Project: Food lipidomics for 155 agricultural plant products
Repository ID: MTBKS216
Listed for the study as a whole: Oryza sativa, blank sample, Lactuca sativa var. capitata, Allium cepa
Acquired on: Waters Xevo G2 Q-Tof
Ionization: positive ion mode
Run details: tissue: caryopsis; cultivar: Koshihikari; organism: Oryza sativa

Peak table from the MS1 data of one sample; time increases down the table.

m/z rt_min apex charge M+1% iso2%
139.076 4.48 7.2e2 - - -
255.157 4.48 6.4e2 - - -
293.173 4.48 6.0e2 - - -
582.543 4.49 1.9e3 - - -
225.150 4.49 7.8e2 - - -
962.675 4.51 1.0e3 - - -
798.534 4.51 9.5e2 - - -
260.150 4.51 8.9e2 - - -
251.185 4.52 1.6e3 - - -
246.174 4.52 7.3e2 - - -
157.086 4.54 8.9e2 - - -
267.141 4.54 7.9e2 - - -
536.162 4.55 1.4e3 - - -
193.146 4.55 9.2e2 - - -
211.098 4.55 7.2e2 - - -
197.156 4.57 7.4e2 - - -
425.376 4.58 1.7e3 - - -
445.416 4.58 9.3e2 - - -
967.644 4.58 8.3e2 1 62 -
269.136 4.58 7.9e2 - - -
201.115 4.58 7.3e2 - - -
695.599 4.59 6.8e2 - - -
244.158 4.59 6.8e2 - - -
659.517 4.61 1.8e3 - - -
803.565 4.61 1.4e3 - - -
245.144 4.61 8.2e2 - - -
564.530 4.61 7.1e2 - - -
150.028 4.61 6.8e2 - - -
115.073 4.61 6.5e2 - - -
675.498 4.61 6.3e2 - - -
409.377 4.62 1.1e3 - - -
197.118 4.62 9.6e2 - - -
199.170 4.62 6.6e2 - - -
117.092 4.63 6.2e2 - - -
578.507 4.63 6.2e2 - - -
753.547 4.65 1.6e3 - - -
121.121 4.65 1.6e3 - - -
597.432 4.65 1.6e3 - - -
552.500 4.65 1.5e3 - - -
809.580 4.65 1.0e3 - - -
